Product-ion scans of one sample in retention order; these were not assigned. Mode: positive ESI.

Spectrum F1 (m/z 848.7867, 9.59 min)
<pre>
mz = 117.0977 y = 0.01
mz = 133.0981 y = 0.01
mz = 165.1787 y = 0.01
mz = 220.2266 y = 0.01
mz = 255.2533 y = 0.01
mz = 283.2835 y = 0.21
mz = 284.2884 y = 0.07
mz = 309.3032 y = 0.02
mz = 311.3184 y = 0.02
mz = 312.3177 y = 0.01
mz = 457.4665 y = 0.01
mz = 845.6917 y = 0.01
mz = 846.8226 y = 0.01
mz = 848.7823 y = 1.00
</pre>

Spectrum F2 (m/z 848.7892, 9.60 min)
<pre>
mz = 255.2527 y = 0.03
mz = 256.2664 y = 0.01
mz = 283.2871 y = 0.19
mz = 284.2909 y = 0.05
mz = 309.3059 y = 0.01
mz = 311.3201 y = 0.02
mz = 312.3240 y = 0.02
mz = 459.4178 y = 0.01
mz = 803.7304 y = 0.01
mz = 831.7208 y = 0.01
mz = 848.7892 y = 1.00
</pre>

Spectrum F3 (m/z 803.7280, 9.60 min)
<pre>
mz = 255.2526 y = 0.15
mz = 283.2863 y = 1.00
mz = 284.2899 y = 0.16
mz = 311.3211 y = 0.20
</pre>

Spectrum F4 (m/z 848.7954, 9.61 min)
<pre>
mz = 145.1074 y = 0.01
mz = 255.0479 y = 0.01
mz = 255.2529 y = 0.03
mz = 283.2899 y = 0.22
mz = 284.2933 y = 0.05
mz = 309.3079 y = 0.02
mz = 311.3217 y = 0.04
mz = 312.3322 y = 0.01
mz = 623.9882 y = 0.01
mz = 841.6467 y = 0.01
mz = 843.1072 y = 0.01
mz = 846.7936 y = 0.01
mz = 848.7952 y = 1.00
</pre>

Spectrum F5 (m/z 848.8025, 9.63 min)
<pre>
mz = 95.0937 y = 0.02
mz = 248.1483 y = 0.01
mz = 255.2533 y = 0.05
mz = 281.2850 y = 0.02
mz = 283.2896 y = 0.24
mz = 284.2957 y = 0.04
mz = 298.3205 y = 0.02
mz = 299.1796 y = 0.02
mz = 309.1501 y = 0.02
mz = 309.3158 y = 0.06
mz = 311.3173 y = 0.06
mz = 312.0566 y = 0.01
mz = 315.9611 y = 0.02
mz = 344.3268 y = 0.03
mz = 349.3050 y = 0.02
mz = 373.3558 y = 0.02
mz = 431.3134 y = 0.03
mz = 460.4268 y = 0.02
mz = 528.6720 y = 0.02
mz = 805.6335 y = 0.02
mz = 808.0789 y = 0.02
mz = 822.4901 y = 0.03
mz = 839.8423 y = 0.02
mz = 840.0760 y = 0.01
mz = 840.7958 y = 0.01
mz = 844.6985 y = 0.02
mz = 844.7379 y = 0.02
mz = 845.6696 y = 0.03
mz = 845.9019 y = 0.01
mz = 846.7053 y = 0.03
mz = 846.8060 y = 0.04
mz = 847.0419 y = 0.03
mz = 847.1054 y = 0.01
mz = 848.8004 y = 1.00
</pre>

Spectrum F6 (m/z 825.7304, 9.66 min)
<pre>
mz = 111.0164 y = 0.01
mz = 242.0557 y = 0.01
mz = 255.2694 y = 0.01
mz = 256.2572 y = 0.02
mz = 283.2888 y = 0.05
mz = 284.2962 y = 0.02
mz = 306.3304 y = 0.02
mz = 309.3011 y = 0.01
mz = 311.3205 y = 0.02
mz = 312.3243 y = 0.02
mz = 423.4296 y = 0.01
mz = 465.4204 y = 0.01
mz = 467.4517 y = 0.01
mz = 500.4867 y = 0.01
mz = 569.4601 y = 0.01
mz = 571.4200 y = 0.01
mz = 630.6858 y = 0.01
mz = 647.6902 y = 0.01
mz = 760.7612 y = 0.01
mz = 766.7390 y = 0.01
mz = 767.7381 y = 0.01
mz = 782.8439 y = 0.01
mz = 817.8397 y = 0.01
mz = 821.7681 y = 0.02
mz = 822.8284 y = 0.01
mz = 823.7889 y = 0.01
mz = 825.7305 y = 1.00
</pre>

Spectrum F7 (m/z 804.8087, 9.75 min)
<pre>
mz = 127.1707 y = 0.03
mz = 140.0872 y = 0.02
mz = 151.1075 y = 0.01
mz = 255.2680 y = 0.06
mz = 256.2683 y = 0.02
mz = 283.3051 y = 0.20
mz = 284.3024 y = 0.02
mz = 284.9484 y = 0.02
mz = 285.3103 y = 0.02
mz = 309.3263 y = 0.05
mz = 310.3582 y = 0.01
mz = 311.3287 y = 0.01
mz = 312.3180 y = 0.03
mz = 371.4328 y = 0.02
mz = 372.3453 y = 0.02
mz = 479.5480 y = 0.02
mz = 759.6268 y = 0.02
mz = 762.6545 y = 0.02
mz = 786.7079 y = 0.02
mz = 798.1153 y = 0.01
mz = 801.7083 y = 0.01
mz = 802.6518 y = 0.01
mz = 802.7020 y = 0.01
mz = 802.8005 y = 0.01
mz = 803.2417 y = 0.02
mz = 804.8080 y = 1.00
</pre>

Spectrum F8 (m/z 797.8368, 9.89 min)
<pre>
mz = 149.1640 y = 0.01
mz = 155.0888 y = 0.01
mz = 283.3268 y = 0.01
mz = 284.3349 y = 0.01
mz = 298.3661 y = 0.01
mz = 311.3621 y = 0.03
mz = 311.8213 y = 0.01
mz = 312.3687 y = 0.02
mz = 356.3356 y = 0.01
mz = 488.4793 y = 0.01
mz = 489.4731 y = 0.01
mz = 591.0972 y = 0.01
mz = 622.7585 y = 0.01
mz = 678.3547 y = 0.01
mz = 682.3289 y = 0.01
mz = 710.1163 y = 0.01
mz = 738.3132 y = 0.01
mz = 779.8143 y = 0.01
mz = 793.8055 y = 0.01
mz = 793.8697 y = 0.02
mz = 794.8109 y = 0.01
mz = 794.8871 y = 0.02
mz = 795.5128 y = 0.01
mz = 795.6505 y = 0.01
mz = 795.7421 y = 0.02
mz = 795.8173 y = 0.15
mz = 797.8316 y = 1.00
</pre>

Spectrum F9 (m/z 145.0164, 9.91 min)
<pre>
mz = 121.9956 y = 1.00
mz = 123.9939 y = 0.11
mz = 126.4594 y = 0.05
mz = 145.0143 y = 0.21
</pre>

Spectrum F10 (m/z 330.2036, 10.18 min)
<pre>
mz = 120.8839 y = 0.11
mz = 124.0860 y = 0.90
mz = 148.0856 y = 0.42
mz = 165.1134 y = 0.23
mz = 203.8828 y = 0.08
mz = 207.1251 y = 1.00
mz = 208.1220 y = 0.25
mz = 230.1424 y = 0.29
mz = 282.9063 y = 0.08
mz = 283.8764 y = 0.11
mz = 286.7768 y = 0.04
mz = 289.1727 y = 0.09
mz = 291.8436 y = 0.11
mz = 309.7920 y = 0.04
mz = 313.8162 y = 0.07
mz = 326.9098 y = 0.12
mz = 328.1637 y = 0.07
</pre>

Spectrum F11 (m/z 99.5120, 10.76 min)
<pre>
mz = 77.9985 y = 0.06
mz = 87.0039 y = 0.44
mz = 96.0081 y = 1.00
mz = 97.0069 y = 0.09
</pre>

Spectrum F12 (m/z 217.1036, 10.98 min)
<pre>
mz = 92.9001 y = 0.11
mz = 114.9704 y = 0.16
mz = 126.9684 y = 0.15
mz = 128.9658 y = 0.15
mz = 167.0114 y = 0.06
mz = 185.9861 y = 0.12
mz = 193.0085 y = 0.15
mz = 193.8817 y = 0.05
mz = 199.0032 y = 0.14
mz = 202.9513 y = 0.13
mz = 213.9020 y = 0.10
mz = 214.7922 y = 0.05
mz = 217.1017 y = 1.00
</pre>

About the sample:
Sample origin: Homo sapiens
MS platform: maXis
Preparation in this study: Fecal swabs extracted in 90% ethanol with sonication, dried and resuspended; reverse-phase C18 UHPLC with water/acetonitrile and 0.1% formic acid, Bruker Impact HD qTOF, data-dependent MS/MS.
Material: feces (swab extract)
Extract: 90% ethanol
Title: AMG 500 09202016
Repository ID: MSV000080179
